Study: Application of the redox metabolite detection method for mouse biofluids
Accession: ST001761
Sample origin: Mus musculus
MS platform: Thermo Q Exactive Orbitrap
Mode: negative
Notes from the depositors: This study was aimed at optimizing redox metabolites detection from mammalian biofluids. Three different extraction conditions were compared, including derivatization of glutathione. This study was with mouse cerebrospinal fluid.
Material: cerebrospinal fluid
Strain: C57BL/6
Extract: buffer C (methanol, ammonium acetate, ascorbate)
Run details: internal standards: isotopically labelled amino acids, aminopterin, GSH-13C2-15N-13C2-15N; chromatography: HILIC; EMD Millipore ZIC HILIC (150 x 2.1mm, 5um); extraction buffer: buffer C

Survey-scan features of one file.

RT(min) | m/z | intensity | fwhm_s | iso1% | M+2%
10.25 | 151.052 | 3.1e4 | 72 | - | -
10.25 | 99.045 | 3.0e4 | 15 | - | -
10.25 | 583.026 | 2.9e4 | 11 | - | -
10.25 | 340.204 | 2.8e4 | 7 | - | -
10.25 | 224.083 | 2.7e4 | 11 | - | -
10.25 | 415.037 | 2.6e4 | 10 | - | -
10.25 | 334.047 | 2.5e4 | 17 | - | -
10.25 | 194.027 | 2.5e4 | 17 | - | -
10.25 | 351.038 | 2.4e4 | 7 | - | -
10.28 | 228.997 | 1.5e5 | 16 | - | -
10.28 | 116.983 | 1.1e5 | 37 | - | -
10.28 | 399.042 | 1.0e5 | 12 | - | -
10.28 | 118.999 | 5.4e4 | 26 | - | -
10.28 | 417.053 | 5.0e4 | 15 | - | -
10.28 | 220.147 | 4.0e4 | 9 | - | -
10.28 | 355.052 | 3.2e4 | 20 | - | -
10.28 | 149.097 | 2.8e4 | 49 | - | -
10.28 | 183.078 | 2.6e4 | 15 | - | -
10.28 | 518.975 | 2.6e4 | 9 | - | -
10.28 | 239.202 | 2.5e4 | 13 | - | -
10.28 | 312.172 | 2.5e4 | 17 | - | -
10.28 | 580.958 | 2.3e4 | 9 | - | -
10.32 | 549.082 | 5.1e4 | 13 | 29 | -
10.32 | 381.005 | 4.8e4 | 13 | - | -
10.32 | 93.019 | 3.7e4 | 9 | - | -
10.32 | 341.073 | 3.6e4 | 24 | - | -
10.32 | 292.087 | 3.0e4 | 20 | - | -
10.32 | 565.078 | 2.8e4 | 11 | - | -
10.32 | 557.112 | 2.7e4 | 26 | - | -
10.32 | 179.989 | 2.6e4 | 13 | - | -
10.32 | 153.031 | 2.4e4 | 13 | - | -
10.34 | 357.056 | 4.9e4 | 18 | - | -
10.35 | 395.028 | 5.1e4 | 8 | - | -
10.35 | 233.078 | 5.0e4 | 16 | - | -
10.35 | 121.041 | 4.3e4 | 33 | - | -
10.35 | 145.124 | 4.1e4 | 33 | - | -
10.35 | 289.068 | 3.8e4 | 19 | - | -
10.35 | 139.004 | 3.0e4 | 28 | - | -
10.35 | 107.050 | 2.9e4 | 46 | - | -
10.35 | 201.113 | 2.8e4 | 15 | - | -
10.35 | 116.080 | 2.6e4 | 22 | - | -
10.35 | 437.019 | 2.3e4 | 13 | - | -
10.37 | 377.017 | 8.0e4 | 10 | 26 | -
10.37 | 376.021 | 2.3e4 | 9 | - | -
10.39 | 127.004 | 1.5e5 | 13 | - | -
10.39 | 285.070 | 8.5e4 | 14 | - | -
10.39 | 264.092 | 8.1e4 | 14 | - | -
10.39 | 187.098 | 4.9e4 | 92 | - | -
10.39 | 389.985 | 3.3e4 | 11 | - | -
10.39 | 571.066 | 3.2e4 | 13 | - | -
10.39 | 135.057 | 3.1e4 | 26 | - | -
10.39 | 172.143 | 2.8e4 | 22 | - | -
10.39 | 136.975 | 2.8e4 | 20 | - | -
10.39 | 165.997 | 2.4e4 | 24 | - | -
10.39 | 146.046 | 2.4e4 | 20 | - | -
10.39 | 143.035 | 2.3e4 | 18 | - | -
10.43 | 247.031 | 1.5e5 | 14 | - | -
10.43 | 136.041 | 6.1e4 | 56 | - | -
10.43 | 192.973 | 5.8e4 | 22 | - | -
10.43 | 275.125 | 4.9e4 | 10 | - | -
10.43 | 276.073 | 3.6e4 | 18 | - | -
10.43 | 111.045 | 2.5e4 | 15 | - | -
10.46 | 103.004 | 1.1e5 | 79 | - | -
10.46 | 175.016 | 6.0e4 | 9 | - | -
10.46 | 252.994 | 4.6e4 | 18 | - | -
10.46 | 216.052 | 4.0e4 | 24 | - | -
10.46 | 86.025 | 3.8e4 | 26 | - | -
10.50 | 351.058 | 1.9e5 | 11 | 15 | -
10.50 | 294.084 | 1.9e5 | 20 | - | -
10.50 | 359.043 | 1.4e5 | 4 | 10 | -
10.50 | 175.032 | 8.9e4 | 9 | - | -
10.50 | 278.999 | 7.5e4 | 14 | - | -
10.50 | 154.948 | 5.2e4 | 45 | - | -
10.50 | 170.994 | 5.2e4 | 18 | - | -
10.50 | 197.007 | 5.2e4 | 22 | - | -
10.50 | 373.039 | 4.0e4 | 5 | - | -
10.50 | 193.036 | 3.9e4 | 20 | - | -
10.50 | 140.978 | 3.6e4 | 18 | - | -
10.50 | 122.968 | 3.6e4 | 22 | - | -
10.50 | 213.052 | 3.5e4 | 22 | - | -
10.50 | 114.936 | 3.4e4 | 28 | - | -
10.50 | 358.047 | 3.3e4 | 7 | - | -
10.50 | 103.999 | 3.2e4 | 24 | - | -
10.50 | 116.960 | 3.0e4 | 24 | - | -
10.50 | 239.141 | 3.0e4 | 13 | - | -
10.50 | 269.013 | 2.8e4 | 11 | - | -
10.50 | 125.061 | 2.2e4 | 18 | - | -
10.50 | 382.063 | 2.2e4 | 7 | - | -
10.54 | 366.069 | 1.4e5 | 24 | - | -
10.54 | 198.955 | 6.1e4 | 18 | - | -
10.54 | 198.986 | 5.9e4 | 18 | - | -
10.54 | 175.039 | 5.0e4 | 13 | - | -
10.54 | 188.940 | 4.1e4 | 15 | - | -
10.54 | 198.005 | 3.5e4 | 11 | - | -
10.54 | 232.925 | 3.4e4 | 15 | - | -
10.54 | 122.033 | 3.3e4 | 42 | - | -
10.54 | 190.072 | 3.1e4 | 18 | - | -
10.54 | 159.067 | 3.0e4 | 26 | - | -
10.54 | 258.921 | 2.7e4 | 14 | - | -
10.54 | 294.180 | 2.5e4 | 11 | - | -
